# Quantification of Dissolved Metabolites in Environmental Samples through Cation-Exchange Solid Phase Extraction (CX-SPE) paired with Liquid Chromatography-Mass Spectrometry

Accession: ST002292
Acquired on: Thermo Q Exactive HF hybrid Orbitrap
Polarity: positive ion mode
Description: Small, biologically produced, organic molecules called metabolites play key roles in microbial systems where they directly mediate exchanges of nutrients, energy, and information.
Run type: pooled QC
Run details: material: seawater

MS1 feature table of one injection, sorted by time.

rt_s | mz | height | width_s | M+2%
188 | 131.076 | 2.8e4 | 12 | -
188 | 216.067 | 2.2e4 | 16 | -
188 | 364.212 | 2.0e4 | 51 | -
188 | 94.053 | 1.8e4 | 13 | -
188 | 245.113 | 1.8e4 | 10 | -
189 | 61.062 | 2.0e4 | 17 | -
190 | 140.071 | 2.4e4 | 40 | -
190 | 657.256 | 2.2e4 | 9 | -
190 | 148.097 | 2.2e4 | 27 | -
190 | 359.966 | 2.1e4 | 10 | -
190 | 153.066 | 1.8e4 | 9 | -
190 | 193.159 | 1.5e4 | 8 | -
191 | 86.097 | 2.2e4 | 14 | -
191 | 141.066 | 2.1e4 | 25 | -
191 | 150.128 | 1.5e4 | 11 | -
192 | 138.128 | 2.7e4 | 17 | -
192 | 286.202 | 1.9e4 | 6 | -
193 | 275.278 | 3.6e4 | 132 | -
193 | 158.097 | 2.8e4 | 82 | -
193 | 252.123 | 2.3e4 | 20 | -
193 | 96.058 | 2.2e4 | 52 | -
194 | 240.179 | 4.3e4 | 27 | -
194 | 84.045 | 1.8e4 | 22 | -
194 | 140.126 | 1.5e4 | 8 | -
195 | 141.984 | 2.2e4 | 8 | -
195 | 423.157 | 1.5e4 | 7 | -
195 | 461.139 | 3.4e4 | 116 | -
195 | 251.055 | 2.5e4 | 41 | -
195 | 421.234 | 2.3e4 | 18 | -
195 | 227.290 | 2.1e4 | 16 | -
196 | 198.186 | 3.0e4 | 39 | -
196 | 150.092 | 2.7e4 | 55 | -
196 | 505.121 | 2.3e4 | 14 | -
196 | 244.118 | 2.2e4 | 26 | -
196 | 121.076 | 1.9e4 | 7 | -
196 | 392.192 | 1.5e4 | 8 | -
197 | 371.093 | 3.2e4 | 91 | -
197 | 533.443 | 2.6e4 | 62 | -
197 | 141.114 | 2.3e4 | 11 | -
197 | 273.254 | 2.1e4 | 7 | -
197 | 217.107 | 2.1e4 | 18 | -
197 | 445.667 | 2.0e4 | 11 | -
197 | 67.030 | 1.9e4 | 20 | -
197 | 103.095 | 1.9e4 | 10 | -
197 | 95.050 | 1.9e4 | 14 | -
197 | 294.134 | 1.7e4 | 13 | -
198 | 302.139 | 2.0e4 | 13 | -
198 | 93.035 | 1.9e4 | 22 | -
198 | 191.018 | 1.7e4 | 4 | -
200 | 211.294 | 3.2e4 | 13 | -
200 | 212.901 | 3.1e4 | 13 | -
200 | 107.071 | 2.7e4 | 22 | -
200 | 474.144 | 2.5e4 | 14 | -
200 | 354.994 | 2.4e4 | 8 | -
200 | 117.066 | 2.3e4 | 21 | -
200 | 214.984 | 2.3e4 | 13 | -
200 | 344.229 | 2.0e4 | 6 | -
200 | 422.203 | 1.8e4 | 14 | -
201 | 708.512 | 3.0e4 | 161 | -
201 | 193.095 | 2.7e4 | 53 | -
201 | 156.991 | 2.5e4 | 18 | -
201 | 390.239 | 2.3e4 | 8 | -
201 | 119.086 | 2.1e4 | 12 | -
201 | 493.328 | 2.0e4 | 5 | -
201 | 363.192 | 2.0e4 | 5 | -
201 | 208.097 | 1.7e4 | 8 | -
201 | 91.042 | 1.6e4 | 12 | -
202 | 680.481 | 2.6e4 | 65 | -
202 | 227.285 | 2.1e4 | 13 | -
202 | 151.033 | 2.0e4 | 13 | -
202 | 198.113 | 1.9e4 | 10 | -
202 | 663.454 | 1.6e4 | 13 | -
203 | 247.166 | 2.7e4 | 23 | -
203 | 416.374 | 2.2e4 | 22 | -
203 | 140.071 | 2.2e4 | 53 | -
203 | 370.187 | 2.1e4 | 6 | -
203 | 388.211 | 1.9e4 | 18 | -
204 | 179.118 | 2.7e4 | 42 | -
205 | 154.087 | 2.3e4 | 29 | -
205 | 120.066 | 2.1e4 | 22 | -
205 | 258.243 | 2.0e4 | 11 | -
205 | 198.149 | 1.7e4 | 8 | -
205 | 113.084 | 1.6e4 | 10 | -
206 | 115.095 | 2.3e4 | 35 | -
206 | 89.080 | 1.9e4 | 29 | -
206 | 121.076 | 1.8e4 | 6 | -
207 | 139.050 | 1.2e5 | 49 | -
207 | 188.129 | 2.7e4 | 25 | -
207 | 179.064 | 2.3e4 | 19 | -
207 | 141.984 | 2.0e4 | 19 | -
207 | 124.112 | 2.0e4 | 7 | -
208 | 75.094 | 3.0e4 | 129 | -
209 | 150.113 | 7.7e4 | 19 | -
209 | 65.027 | 6.0e4 | 490 | -
209 | 165.139 | 1.5e4 | 9 | -
210 | 144.928 | 3.1e4 | 104 | -
210 | 158.165 | 2.3e4 | 43 | -
210 | 258.169 | 2.1e4 | 17 | -
210 | 112.062 | 1.6e4 | 8 | -
210 | 106.053 | 8.7e4 | 487 | -
